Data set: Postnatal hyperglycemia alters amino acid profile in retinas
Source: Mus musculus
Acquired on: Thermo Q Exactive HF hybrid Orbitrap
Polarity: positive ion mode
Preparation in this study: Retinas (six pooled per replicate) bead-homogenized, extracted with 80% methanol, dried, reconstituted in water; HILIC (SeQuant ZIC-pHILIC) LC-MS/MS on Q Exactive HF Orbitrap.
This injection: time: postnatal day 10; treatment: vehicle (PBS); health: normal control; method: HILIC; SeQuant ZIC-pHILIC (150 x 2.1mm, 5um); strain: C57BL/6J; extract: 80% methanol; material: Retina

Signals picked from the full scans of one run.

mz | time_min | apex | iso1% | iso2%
165.0877 | 14.21 | 2.6e5 | - | -
319.1609 | 14.21 | 5.2e4 | - | -
205.1180 | 14.21 | 4.4e4 | - | -
74.0855 | 14.21 | 4.2e4 | - | -
709.7921 | 14.23 | 3.1e5 | - | -
621.3189 | 14.23 | 2.8e5 | - | -
621.4448 | 14.23 | 2.5e5 | - | -
261.0365 | 14.23 | 1.9e5 | - | -
128.9535 | 14.23 | 1.2e5 | - | -
262.9064 | 14.23 | 1.0e5 | - | -
220.9250 | 14.23 | 8.2e4 | - | -
218.9838 | 14.23 | 8.1e4 | - | -
283.0186 | 14.23 | 7.4e4 | - | -
258.6622 | 14.23 | 4.3e4 | - | -
592.9351 | 14.25 | 4.9e4 | - | -
993.9088 | 14.25 | 3.4e4 | - | -
233.9145 | 14.27 | 3.2e4 | - | -
710.2221 | 14.30 | 3.0e5 | - | -
828.4242 | 14.30 | 1.4e5 | - | -
355.0184 | 14.30 | 8.4e4 | - | -
260.0196 | 14.30 | 6.3e4 | - | -
217.9498 | 14.30 | 5.3e4 | - | -
183.9743 | 14.30 | 4.8e4 | - | -
74.1085 | 14.30 | 4.6e4 | - | -
377.0001 | 14.30 | 4.3e4 | - | -
592.8089 | 14.30 | 3.4e4 | - | -
239.9317 | 14.30 | 3.2e4 | - | -
238.0376 | 14.32 | 3.3e5 | 9 | -
710.3650 | 14.32 | 2.3e5 | - | -
621.5701 | 14.32 | 2.0e5 | - | -
710.5083 | 14.32 | 1.2e5 | - | -
198.9430 | 14.32 | 7.8e4 | - | -
112.0872 | 14.32 | 4.1e4 | - | -
147.9834 | 14.32 | 3.2e4 | - | -
621.0684 | 14.37 | 1.0e5 | - | -
617.8224 | 14.37 | 9.3e4 | - | -
262.8970 | 14.37 | 6.7e4 | - | -
265.0555 | 14.37 | 5.3e4 | - | -
202.2274 | 14.37 | 4.5e4 | - | -
318.8924 | 14.37 | 4.1e4 | - | -
904.7639 | 14.39 | 4.6e4 | - | -
137.9835 | 14.39 | 4.2e4 | - | -
709.6485 | 14.41 | 1.6e5 | 56 | -
621.6952 | 14.41 | 1.3e5 | - | -
222.7952 | 14.41 | 1.1e5 | - | -
86.0970 | 14.41 | 6.4e4 | - | -
330.0728 | 14.41 | 3.4e4 | - | -
88.0763 | 14.43 | 2.8e5 | - | -
621.8204 | 14.43 | 1.0e5 | - | -
827.9224 | 14.43 | 9.7e4 | 184 | -
616.1581 | 14.43 | 4.6e4 | - | -
218.1536 | 14.43 | 4.5e4 | - | -
104.3995 | 14.46 | 1.5e5 | - | -
103.8150 | 14.46 | 1.4e5 | - | -
248.0760 | 14.46 | 1.0e5 | - | -
828.5915 | 14.46 | 8.7e4 | - | -
657.1232 | 14.46 | 8.6e4 | - | -
182.0841 | 14.46 | 6.0e4 | - | -
904.7797 | 14.46 | 5.7e4 | - | -
279.2508 | 14.46 | 5.5e4 | - | -
133.8411 | 14.46 | 4.6e4 | - | -
270.0580 | 14.46 | 4.4e4 | - | -
78.2671 | 14.46 | 4.4e4 | - | -
828.0903 | 14.48 | 2.1e5 | - | -
103.8161 | 14.48 | 1.5e5 | - | -
590.0894 | 14.48 | 1.0e5 | - | -
484.2765 | 14.48 | 8.0e4 | - | -
628.3120 | 14.48 | 6.3e4 | - | -
353.4273 | 14.48 | 5.3e4 | - | -
226.1915 | 14.48 | 4.9e4 | - | -
186.9354 | 14.48 | 4.7e4 | - | -
293.1339 | 14.48 | 4.0e4 | - | -
69.8118 | 14.48 | 3.3e4 | - | -
290.1454 | 14.50 | 3.0e5 | 13 | -
262.1393 | 14.50 | 3.0e5 | 12 | -
711.1263 | 14.50 | 1.4e5 | - | -
827.7567 | 14.50 | 6.8e4 | - | -
755.0898 | 14.50 | 6.5e4 | - | -
461.6163 | 14.50 | 5.8e4 | - | -
993.5036 | 14.50 | 4.7e4 | - | -
88.3558 | 14.50 | 3.5e4 | - | -
612.0708 | 14.50 | 3.3e4 | - | -
307.5845 | 14.53 | 3.0e5 | - | -
104.4016 | 14.53 | 1.5e5 | - | -
308.0807 | 14.53 | 1.2e5 | 33 | -
157.0790 | 14.53 | 4.3e4 | - | -
621.1945 | 14.55 | 1.9e5 | - | -
103.8140 | 14.55 | 1.7e5 | - | -
257.1524 | 14.55 | 9.7e4 | - | -
148.0965 | 14.55 | 8.1e4 | - | -
271.0533 | 14.55 | 5.9e4 | - | -
566.1761 | 14.55 | 4.3e4 | - | -
303.2161 | 14.55 | 3.7e4 | - | -
249.0713 | 14.57 | 1.3e5 | - | -
309.0939 | 14.57 | 8.8e4 | - | -
733.1083 | 14.57 | 8.0e4 | - | -
226.1939 | 14.57 | 4.3e4 | - | -
285.0690 | 14.57 | 4.3e4 | - | -
593.0597 | 14.57 | 3.4e4 | - | -
76.0763 | 14.57 | 3.2e4 | - | -
276.1549 | 14.59 | 1.8e5 | - | -
305.1646 | 14.59 | 8.5e4 | - | -
157.0803 | 14.59 | 6.2e4 | - | -
213.0946 | 14.59 | 3.7e4 | - | -
186.9360 | 14.59 | 3.7e4 | - | -
245.0764 | 14.61 | 7.2e4 | - | -
461.6240 | 14.61 | 4.1e4 | - | -
104.1652 | 14.63 | 3.6e5 | - | -
104.1314 | 14.63 | 7.4e4 | - | -
462.1938 | 14.63 | 4.7e4 | - | -
621.5701 | 14.65 | 1.1e5 | - | -
109.0762 | 14.65 | 1.1e5 | - | -
240.9151 | 14.65 | 3.2e4 | - | -
104.1649 | 14.68 | 3.3e5 | - | -
278.5721 | 14.68 | 8.7e4 | - | -
284.1965 | 14.68 | 5.5e4 | - | -
292.0425 | 14.68 | 3.3e4 | - | -
621.3190 | 14.70 | 1.3e5 | - | -
118.0865 | 14.70 | 8.5e4 | - | -
97.0766 | 14.70 | 4.1e4 | - | -
240.9563 | 14.70 | 3.3e4 | - | -
382.8368 | 14.72 | 5.0e4 | - | -
444.0314 | 14.74 | 2.6e5 | 10 | -
257.9320 | 14.74 | 1.3e5 | - | -
556.1377 | 14.74 | 1.2e5 | 24 | -
338.0300 | 14.74 | 9.6e4 | - | -
260.0008 | 14.74 | 6.1e4 | - | -
466.0133 | 14.74 | 4.2e4 | - | -
193.9877 | 14.74 | 3.2e4 | - | -
117.1025 | 14.74 | 3.2e4 | - | -
292.9416 | 14.77 | 3.2e4 | - | -
363.0152 | 14.79 | 4.5e4 | - | -
133.0277 | 14.81 | 2.1e5 | - | -
367.9707 | 14.81 | 4.6e4 | - | -
248.0213 | 14.83 | 1.9e5 | - | -
372.9261 | 14.83 | 4.6e4 | - | -
252.9766 | 14.85 | 1.7e5 | - | -
89.0716 | 14.85 | 3.2e4 | - | -
137.9831 | 14.90 | 1.6e5 | - | -
262.8875 | 14.94 | 2.5e5 | - | -
264.0709 | 14.94 | 5.4e4 | - | -
183.9648 | 14.96 | 1.2e5 | - | -
318.8924 | 14.99 | 3.9e4 | - | -
104.1270 | 15.01 | 1.7e5 | - | -
164.9205 | 15.01 | 1.5e5 | - | -
265.1114 | 15.01 | 1.4e5 | 13 | -
104.0886 | 15.01 | 1.3e5 | - | -
205.1545 | 15.03 | 3.9e5 | 8 | -
262.8971 | 15.03 | 6.7e4 | - | -
230.9899 | 15.08 | 3.9e4 | - | -
210.0606 | 15.10 | 1.1e5 | - | -
90.0556 | 15.10 | 5.5e4 | - | -
236.9980 | 15.12 | 1.5e5 | - | -
206.1517 | 15.12 | 9.3e4 | - | -
606.0848 | 15.15 | 6.6e4 | 21 | -
188.1154 | 15.17 | 1.8e5 | 16 | -
260.1966 | 15.22 | 2.4e5 | - | -
375.2235 | 15.22 | 5.9e4 | - | -
165.0880 | 15.24 | 2.0e5 | - | -
240.9247 | 15.26 | 3.9e4 | - | -
338.3414 | 15.28 | 1.4e5 | - | -
110.0717 | 15.28 | 1.2e5 | - | -
125.0712 | 15.28 | 5.1e4 | - | -
399.1445 | 15.28 | 4.5e4 | - | -
464.0815 | 15.28 | 4.3e4 | - | -
261.1999 | 15.28 | 3.4e4 | - | -
406.1456 | 15.38 | 1.8e5 | 15 | -
742.2026 | 15.40 | 9.9e4 | 28 | -
428.1276 | 15.40 | 4.6e4 | - | -
328.0750 | 15.40 | 3.4e4 | - | -
371.6044 | 15.42 | 2.5e5 | 30 | -
250.0507 | 15.44 | 3.2e4 | - | -
387.1397 | 15.61 | 8.7e4 | 17 | -
424.1021 | 15.61 | 3.7e4 | - | -
193.0946 | 15.63 | 3.8e4 | - | -
90.0920 | 15.65 | 3.8e5 | 3 | -
183.9746 | 15.68 | 5.3e4 | - | -
142.9481 | 15.75 | 4.0e5 | - | -
262.9066 | 15.75 | 6.8e4 | - | -
105.0428 | 15.77 | 8.2e4 | - | -
306.0753 | 15.77 | 7.1e4 | - | -
328.0572 | 15.77 | 3.4e4 | - | -
301.1521 | 15.84 | 5.8e4 | - | -
130.0864 | 15.96 | 5.1e4 | - | -
272.0197 | 15.96 | 3.2e4 | - | -
250.0378 | 15.98 | 1.5e5 | 8 | -
84.0815 | 16.00 | 4.1e4 | - | -
598.0686 | 16.02 | 1.1e5 | 18 | -
603.0240 | 16.02 | 6.3e4 | 20 | -
523.9983 | 16.09 | 4.6e4 | - | -
203.0990 | 16.09 | 4.3e4 | - | -
217.9501 | 16.14 | 6.7e4 | - | -
102.0919 | 16.14 | 5.7e4 | - | -
204.1475 | 16.16 | 8.1e4 | - | -
218.9841 | 16.16 | 5.9e4 | - | -
203.2039 | 16.21 | 4.1e4 | - | -
220.9252 | 16.23 | 8.6e4 | - | -
242.9072 | 16.39 | 4.5e4 | - | -
164.9300 | 16.51 | 2.5e5 | - | -
76.0764 | 16.51 | 1.8e5 | - | -
214.6468 | 16.51 | 1.0e5 | - | -
168.9460 | 16.53 | 9.0e4 | - | -
203.9555 | 16.53 | 6.1e4 | - | -
162.9290 | 16.53 | 5.5e4 | - | -
359.2401 | 16.53 | 3.5e4 | - | -
106.9720 | 16.56 | 3.4e4 | - | -
202.9215 | 16.60 | 9.7e4 | - | -
234.9176 | 16.60 | 4.2e4 | - | -
226.9042 | 16.62 | 3.2e4 | - | -
186.9119 | 16.65 | 6.9e4 | - | -
239.9319 | 16.65 | 5.7e4 | - | -
105.1027 | 16.65 | 3.9e4 | - | -
146.1652 | 16.67 | 5.4e4 | - | -
144.9275 | 16.67 | 3.7e4 | - | -
204.9129 | 16.67 | 3.7e4 | - | -
96.9579 | 16.67 | 3.6e4 | - | -
268.8931 | 16.67 | 3.4e4 | - | -
370.2527 | 16.67 | 3.2e4 | - | -
238.8978 | 16.69 | 3.2e4 | - | -
185.1284 | 16.74 | 2.0e5 | 16 | -
369.2494 | 16.74 | 1.7e5 | - | -
86.0824 | 16.79 | 5.5e4 | - | -
464.0177 | 16.86 | 7.1e4 | - | -
273.1476 | 16.88 | 5.3e4 | - | -
86.1117 | 16.88 | 4.0e4 | - | -
445.0143 | 16.88 | 3.6e4 | - | -
179.1284 | 16.93 | 1.8e5 | - | -
367.0439 | 16.93 | 5.8e4 | - | -
189.2076 | 16.93 | 4.3e4 | - | -
212.1518 | 16.93 | 3.2e4 | - | -
357.2492 | 16.95 | 1.6e5 | - | -
130.0864 | 16.95 | 8.3e4 | - | -
668.1373 | 16.95 | 5.2e4 | - | -
212.0383 | 16.95 | 4.5e4 | - | -
279.1589 | 16.95 | 3.5e4 | - | -
321.9744 | 16.98 | 1.2e5 | 16 | -
189.1120 | 16.98 | 5.8e4 | - | -
144.1019 | 16.98 | 5.3e4 | - | -
343.9460 | 16.98 | 5.3e4 | - | -
189.1136 | 16.98 | 4.7e4 | - | -
343.9433 | 17.01 | 6.9e4 | - | -
194.0844 | 17.01 | 6.6e4 | 23 | -
981.2431 | 17.01 | 3.3e4 | 37 | -
276.0711 | 17.03 | 3.3e5 | 11 | -
194.0447 | 17.03 | 3.2e5 | 6 | -
425.1399 | 17.03 | 2.3e5 | 18 | -
258.0606 | 17.03 | 2.1e5 | 11 | -
286.0554 | 17.03 | 2.0e5 | 13 | -
130.0500 | 17.03 | 1.5e5 | - | -
986.1986 | 17.03 | 1.1e5 | 37 | 16
240.0500 | 17.03 | 7.8e4 | - | -
385.7166 | 17.03 | 7.0e4 | 37 | -
84.0450 | 17.03 | 6.9e4 | - | -
257.1527 | 17.03 | 6.3e4 | 16 | -
681.1032 | 17.03 | 5.7e4 | 35 | -
84.0814 | 17.03 | 4.6e4 | - | -
190.1567 | 17.03 | 3.4e4 | - | -
176.0341 | 17.03 | 3.1e4 | - | -
687.1107 | 17.05 | 2.0e5 | 29 | -
421.1813 | 17.05 | 1.6e5 | 17 | -
308.0907 | 17.05 | 1.4e5 | 12 | -
492.1823 | 17.05 | 1.2e5 | 22 | -
401.0501 | 17.05 | 1.2e5 | 20 | -
148.0603 | 17.05 | 5.7e4 | - | -
556.1503 | 17.05 | 5.5e4 | - | -
230.0956 | 17.05 | 4.8e4 | - | -
284.1965 | 17.05 | 4.3e4 | - | -
709.0930 | 17.05 | 4.0e4 | - | -
643.1470 | 17.05 | 3.3e4 | - | -
100.1305 | 17.05 | 3.2e4 | - | -
322.1781 | 17.07 | 9.9e4 | 21 | -
322.1856 | 17.07 | 3.3e4 | - | -
161.1284 | 17.11 | 3.3e5 | - | -
555.1467 | 17.11 | 2.8e5 | - | -
423.0319 | 17.11 | 6.9e4 | - | -
212.0402 | 17.11 | 3.5e4 | - | -
234.0769 | 17.18 | 2.9e5 | - | -
243.1575 | 17.18 | 2.2e5 | 21 | -
101.1159 | 17.18 | 1.7e5 | - | -
388.0224 | 17.18 | 1.3e5 | - | -
83.0862 | 17.18 | 7.9e4 | - | -
410.0044 | 17.18 | 4.5e4 | - | -
464.0077 | 17.18 | 4.0e4 | - | -
485.9996 | 17.18 | 3.7e4 | - | -
152.0917 | 17.20 | 6.1e4 | - | -
250.0508 | 17.20 | 4.0e4 | - | -
193.0946 | 17.23 | 4.4e4 | - | -
100.1307 | 17.25 | 3.2e4 | - | -
262.9066 | 17.32 | 4.1e4 | - | -
183.9746 | 17.32 | 3.6e4 | - | -
359.2402 | 17.32 | 3.3e4 | - | -
236.9979 | 17.34 | 3.3e4 | - | -
226.9042 | 17.34 | 3.2e4 | - | -
164.9300 | 17.36 | 2.2e5 | - | -
142.9387 | 17.36 | 9.1e4 | - | -
142.9481 | 17.39 | 3.3e5 | - | -
220.9253 | 17.39 | 7.4e4 | - | -
186.9119 | 17.39 | 6.2e4 | - | -
218.9841 | 17.39 | 4.4e4 | - | -
242.9072 | 17.39 | 3.8e4 | - | -
105.1027 | 17.39 | 3.7e4 | - | -
217.9501 | 17.41 | 5.6e4 | - | -
239.9319 | 17.48 | 5.4e4 | - | -
133.1254 | 17.48 | 3.8e4 | - | -
102.0919 | 17.55 | 4.7e4 | - | -
177.0869 | 17.57 | 4.9e4 | - | -
612.8389 | 17.59 | 4.6e4 | - | -
191.1389 | 17.62 | 1.8e5 | 7 | -
155.0791 | 17.62 | 1.7e5 | 4 | -
70.0659 | 17.62 | 1.0e5 | - | -
177.0610 | 17.62 | 5.8e4 | - | -
714.9774 | 17.76 | 9.8e4 | - | -
857.4714 | 17.76 | 3.3e4 | - | -
779.4289 | 17.78 | 6.0e4 | - | -
857.3709 | 17.80 | 3.7e4 | - | -
612.5522 | 17.80 | 3.3e4 | - | -
659.8257 | 17.82 | 1.0e5 | - | -
612.9817 | 17.82 | 3.8e4 | - | -
659.6713 | 17.85 | 9.9e4 | - | -
779.7934 | 17.85 | 3.7e4 | - | -
659.5943 | 17.87 | 6.9e4 | - | -
612.9106 | 17.87 | 5.6e4 | - | -
714.7272 | 17.89 | 1.4e5 | - | -
659.9027 | 17.89 | 9.1e4 | - | -
779.5199 | 17.92 | 6.7e4 | - | -
612.7671 | 17.92 | 6.6e4 | - | -
714.6435 | 17.94 | 1.7e5 | - | -
714.4766 | 17.96 | 9.6e4 | 125 | -
779.7020 | 17.96 | 6.1e4 | - | -
714.3932 | 17.96 | 4.4e4 | - | -
659.7488 | 17.99 | 1.1e5 | - | -
164.0668 | 17.99 | 7.6e4 | - | -
612.6956 | 17.99 | 6.8e4 | - | -
779.6113 | 17.99 | 6.2e4 | - | -
659.9800 | 17.99 | 6.1e4 | - | -
660.0567 | 17.99 | 4.9e4 | - | -
714.5602 | 18.01 | 1.6e5 | - | -
779.3377 | 18.01 | 3.8e4 | - | -
612.6241 | 18.04 | 5.9e4 | - | -
660.1340 | 18.04 | 3.3e4 | - | -
714.8939 | 18.06 | 9.4e4 | - | -
137.0416 | 18.06 | 3.4e4 | - | -
130.0864 | 18.10 | 1.2e5 | - | -
451.1194 | 18.10 | 6.6e4 | 18 | -
84.0815 | 18.10 | 5.2e4 | - | -
715.0614 | 18.10 | 4.3e4 | - | -
473.1015 | 18.10 | 3.6e4 | - | -
255.0973 | 18.15 | 2.1e5 | - | -
144.1020 | 18.15 | 9.8e4 | - | -
183.1103 | 18.15 | 4.5e4 | - | -
123.0556 | 18.26 | 1.0e5 | - | -
246.2521 | 18.26 | 5.9e4 | - | -
246.1107 | 18.29 | 8.4e4 | 12 | -
247.1785 | 18.31 | 8.5e4 | - | -
229.1545 | 18.31 | 5.7e4 | 12 | -
248.1882 | 18.31 | 4.2e4 | - | -
290.1447 | 18.31 | 3.3e4 | - | -
124.0962 | 18.36 | 8.5e4 | - | -
137.0995 | 18.36 | 3.9e4 | - | -
268.1628 | 18.38 | 8.3e4 | 14 | -
144.9275 | 18.38 | 5.5e4 | - | -
144.1076 | 18.40 | 4.0e4 | - | -
238.8979 | 18.40 | 3.3e4 | - | -
96.9579 | 18.43 | 5.3e4 | - | -
136.9499 | 18.45 | 4.4e4 | - | -
268.8931 | 18.47 | 5.4e4 | - | -
325.1603 | 18.54 | 3.8e4 | - | -
106.9720 | 18.59 | 3.9e4 | - | -
137.9839 | 18.66 | 1.6e5 | - | -
168.9460 | 18.66 | 1.5e5 | - | -
162.9290 | 18.66 | 9.7e4 | - | -
204.9129 | 18.66 | 3.6e4 | - | -
164.9206 | 18.68 | 9.1e4 | - | -
234.9176 | 18.68 | 7.3e4 | - | -
203.9555 | 18.70 | 9.4e4 | - | -
202.9215 | 18.73 | 1.7e5 | - | -
88.0876 | 18.80 | 3.2e4 | - | -
123.0406 | 18.82 | 8.1e4 | 12 | -
147.0795 | 18.91 | 4.9e4 | - | -
147.1444 | 18.96 | 9.6e4 | - | -
297.0407 | 19.00 | 4.8e4 | - | -
291.0236 | 19.00 | 3.7e4 | - | -
147.0800 | 19.03 | 2.6e5 | - | -
231.0689 | 19.03 | 1.9e5 | 6 | -
311.0351 | 19.03 | 5.5e4 | - | -
147.1444 | 19.05 | 2.8e5 | - | -
266.0784 | 19.10 | 7.8e4 | - | -
170.0980 | 19.12 | 1.0e5 | 8 | -
130.1128 | 19.12 | 8.0e4 | - | -
84.0952 | 19.12 | 3.2e4 | - | -
212.1497 | 19.12 | 3.2e4 | - | -
267.1124 | 19.14 | 9.9e4 | 9 | -
192.0797 | 19.14 | 5.2e4 | - | -
331.1649 | 19.17 | 5.1e4 | 16 | -
185.0685 | 19.17 | 4.4e4 | - | -
267.0618 | 19.17 | 4.2e4 | - | -
129.1024 | 19.19 | 2.9e5 | 5 | -
293.2179 | 19.19 | 1.9e5 | 13 | -
337.1818 | 19.19 | 1.0e5 | 14 | 10
230.0954 | 19.19 | 5.2e4 | - | -
